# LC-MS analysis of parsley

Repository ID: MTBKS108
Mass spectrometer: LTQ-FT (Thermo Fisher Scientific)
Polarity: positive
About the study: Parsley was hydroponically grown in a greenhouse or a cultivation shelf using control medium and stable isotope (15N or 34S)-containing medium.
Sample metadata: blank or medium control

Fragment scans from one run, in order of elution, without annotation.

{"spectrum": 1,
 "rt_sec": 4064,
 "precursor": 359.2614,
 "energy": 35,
 "moz": [150.0053, 178.0050, 218.1960, 227.0806, 271.1625, 285.0697, 323.2654, 335.8032, 341.2698, 343.2071],
 "rel": [35, 33, 49, 35, 49, 28, 151, 33, 999, 33]}

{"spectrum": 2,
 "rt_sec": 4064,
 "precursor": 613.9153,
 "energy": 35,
 "moz": [207.0089, 255.1530, 307.1035, 365.6703, 379.1454, 448.9099, 459.2861, 481.1407, 595.3290, 596.3885],
 "rel": [617, 406, 999, 537, 632, 413, 400, 474, 906, 466]}

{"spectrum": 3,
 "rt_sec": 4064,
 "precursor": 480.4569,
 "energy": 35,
 "moz": [169.0410, 334.0919, 349.7820, 361.0945, 393.3561, 419.4843, 422.3116, 444.7975, 462.3046, 463.3006],
 "rel": [113, 185, 116, 128, 144, 225, 125, 254, 999, 709]}

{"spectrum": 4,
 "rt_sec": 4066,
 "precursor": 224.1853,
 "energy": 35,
 "moz": [178.1502, 179.8999, 182.8840, 200.9020, 206.9911, 208.0494, 210.0321],
 "rel": [21, 13, 999, 68, 812, 227, 23]}

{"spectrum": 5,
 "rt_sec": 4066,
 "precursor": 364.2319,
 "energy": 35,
 "moz": [121.0939, 191.2126, 216.7872, 270.8132, 300.9316, 304.7313, 308.3445, 328.0893, 346.2522, 347.2470],
 "rel": [50, 90, 47, 89, 70, 70, 47, 261, 999, 129]}

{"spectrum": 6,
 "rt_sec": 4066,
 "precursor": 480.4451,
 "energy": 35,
 "moz": [379.2608, 403.2279, 406.3884, 422.2770, 423.3114, 436.4502, 444.8668, 445.5275, 462.4039, 463.2985],
 "rel": [191, 178, 192, 206, 247, 198, 411, 167, 999, 334]}

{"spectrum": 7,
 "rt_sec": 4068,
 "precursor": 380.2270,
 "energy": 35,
 "moz": [212.9381, 253.9947, 265.1124, 294.1078, 316.1990, 320.9447, 344.7285, 349.1254, 362.2613, 363.1659],
 "rel": [118, 156, 110, 116, 216, 126, 159, 134, 999, 403]}

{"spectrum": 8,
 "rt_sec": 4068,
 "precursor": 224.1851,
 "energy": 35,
 "moz": [165.0561, 178.0498, 180.1378, 182.8705, 206.2549, 207.0716, 208.0772, 210.0233],
 "rel": [11, 34, 12, 999, 95, 760, 255, 19]}

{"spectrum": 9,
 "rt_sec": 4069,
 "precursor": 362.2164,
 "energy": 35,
 "moz": [178.0981, 240.9992, 262.0532, 267.1407, 288.2937, 302.2985, 312.2297, 316.2426, 334.0631, 343.7774],
 "rel": [385, 333, 340, 273, 466, 499, 999, 398, 539, 432]}

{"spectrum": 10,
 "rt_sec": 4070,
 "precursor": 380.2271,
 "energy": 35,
 "moz": [146.0157, 209.2349, 235.2930, 279.2789, 292.2776, 338.0478, 353.3208, 362.2540, 363.1654, 365.2824],
 "rel": [100, 155, 120, 62, 235, 121, 68, 999, 560, 110]}

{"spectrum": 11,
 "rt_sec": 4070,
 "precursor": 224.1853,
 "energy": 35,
 "moz": [154.0531, 178.1045, 182.9425, 196.1424, 200.8342, 206.9868, 208.0426, 210.1780],
 "rel": [12, 40, 999, 11, 55, 904, 209, 12]}

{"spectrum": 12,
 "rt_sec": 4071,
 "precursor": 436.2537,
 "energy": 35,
 "moz": [127.1534, 297.1958, 330.0087, 348.2677, 376.4175, 383.3713, 392.8275, 400.8713, 417.7039, 419.4843],
 "rel": [467, 330, 495, 480, 585, 341, 318, 797, 999, 434]}

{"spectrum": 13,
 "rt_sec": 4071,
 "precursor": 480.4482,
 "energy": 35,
 "moz": [164.8785, 196.0190, 348.3917, 379.1628, 406.3145, 408.4184, 421.1192, 431.0820, 462.5401, 463.3853],
 "rel": [183, 295, 251, 193, 222, 216, 325, 201, 999, 572]}

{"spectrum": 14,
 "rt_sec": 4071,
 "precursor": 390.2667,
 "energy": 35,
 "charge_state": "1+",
 "moz": [178.9952, 311.2256, 325.1574, 334.2436, 341.2940, 345.1110, 354.9980, 359.1176, 372.2096, 373.1407],
 "rel": [99, 192, 85, 90, 999, 172, 511, 224, 572, 716]}

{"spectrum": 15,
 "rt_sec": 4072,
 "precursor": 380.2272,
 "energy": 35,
 "moz": [159.1604, 226.0114, 234.8858, 256.0190, 319.6618, 335.8467, 344.9754, 352.1574, 361.2545, 362.3049],
 "rel": [72, 45, 41, 45, 104, 72, 77, 121, 62, 999]}

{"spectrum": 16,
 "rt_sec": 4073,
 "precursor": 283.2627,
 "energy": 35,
 "moz": [94.8890, 109.0552, 120.9454, 135.0592, 149.1503, 151.0903, 225.1711, 247.2325, 265.2621, 267.1684],
 "rel": [166, 147, 143, 105, 148, 116, 97, 378, 999, 99]}

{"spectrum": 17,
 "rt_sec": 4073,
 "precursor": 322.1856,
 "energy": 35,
 "moz": [110.8406, 112.9403, 237.1959, 238.2579, 262.2145, 266.1463, 276.0004, 280.7404, 304.1017, 305.0506],
 "rel": [182, 130, 118, 176, 107, 157, 255, 148, 999, 398]}

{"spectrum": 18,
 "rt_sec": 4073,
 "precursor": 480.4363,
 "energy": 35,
 "moz": [324.2791, 340.2098, 369.2896, 376.2151, 423.1903, 434.3948, 439.7887, 444.2585, 462.2513, 463.2286],
 "rel": [245, 279, 255, 300, 574, 582, 417, 281, 999, 793]}

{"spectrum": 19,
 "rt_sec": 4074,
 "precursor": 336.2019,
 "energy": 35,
 "moz": [112.9978, 123.0543, 156.9382, 169.0499, 251.0998, 261.0332, 292.1617, 300.2067, 301.0779, 318.3127],
 "rel": [114, 216, 80, 131, 153, 92, 89, 72, 129, 999]}

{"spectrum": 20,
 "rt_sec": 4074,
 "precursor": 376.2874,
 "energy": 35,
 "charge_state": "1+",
 "moz": [123.0118, 141.1087, 169.1184, 277.2021, 309.2942, 327.1335, 340.6507, 345.1747, 358.2216, 359.1082],
 "rel": [208, 211, 173, 165, 175, 203, 999, 276, 850, 638]}

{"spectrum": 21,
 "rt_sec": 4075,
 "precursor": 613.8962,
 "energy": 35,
 "moz": [339.2460, 383.3095, 427.2208, 475.9298, 483.4673, 501.8054, 508.5472, 567.9686, 595.0557, 595.9137],
 "rel": [463, 322, 586, 326, 330, 414, 361, 570, 999, 748]}

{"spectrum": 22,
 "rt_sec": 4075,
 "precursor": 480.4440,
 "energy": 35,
 "moz": [227.0693, 415.9339, 420.4237, 422.1641, 428.9781, 434.2047, 444.2014, 444.9545, 462.2805, 463.2238],
 "rel": [331, 406, 433, 330, 471, 369, 415, 884, 999, 373]}

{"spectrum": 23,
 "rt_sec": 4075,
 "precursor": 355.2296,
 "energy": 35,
 "moz": [196.9950, 266.9863, 309.1510, 313.3624, 314.0712, 319.3106, 327.3645, 336.6520, 337.3606, 338.0999],
 "rel": [30, 73, 43, 56, 129, 55, 29, 121, 999, 21]}

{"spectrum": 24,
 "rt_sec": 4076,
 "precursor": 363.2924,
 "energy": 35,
 "moz": [166.8191, 233.2292, 259.1570, 275.1239, 305.2075, 307.2441, 321.7126, 327.1788, 345.1266, 346.0204],
 "rel": [107, 105, 112, 346, 422, 239, 109, 409, 999, 302]}

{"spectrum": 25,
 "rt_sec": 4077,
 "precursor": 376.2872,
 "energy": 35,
 "moz": [123.1393, 155.1528, 156.8340, 212.1651, 276.0042, 293.0508, 341.3311, 344.7505, 358.1695, 359.2189],
 "rel": [161, 114, 144, 149, 125, 221, 232, 110, 999, 651]}

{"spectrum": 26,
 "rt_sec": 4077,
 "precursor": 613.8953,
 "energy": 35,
 "moz": [177.0839, 308.8080, 425.1868, 435.3475, 467.4369, 481.2606, 493.1736, 554.5810, 556.4147, 595.4431],
 "rel": [393, 453, 380, 185, 257, 645, 284, 260, 223, 999]}

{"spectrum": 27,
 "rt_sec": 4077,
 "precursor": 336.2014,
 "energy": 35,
 "moz": [98.9168, 138.9978, 169.0986, 222.7538, 250.9672, 260.3285, 261.0655, 269.2654, 318.2511, 319.1009],
 "rel": [256, 253, 317, 309, 711, 338, 299, 255, 999, 931]}

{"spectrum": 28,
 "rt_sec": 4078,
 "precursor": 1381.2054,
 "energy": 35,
 "moz": [1088.6949, 1361.7805],
 "rel": [999, 638]}

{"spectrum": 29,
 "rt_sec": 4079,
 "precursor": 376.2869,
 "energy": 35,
 "moz": [113.0726, 115.1125, 156.8624, 314.3062, 315.1039, 327.1946, 335.0242, 341.0384, 358.2619, 359.1945],
 "rel": [116, 83, 97, 87, 101, 184, 279, 688, 999, 839]}

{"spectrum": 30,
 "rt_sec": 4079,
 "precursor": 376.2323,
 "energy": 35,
 "moz": [127.0023, 177.8847, 302.3246, 312.8795, 326.8253, 332.3213, 334.0631, 340.1127, 340.9890, 372.1612],
 "rel": [433, 319, 311, 454, 540, 493, 617, 351, 999, 302]}
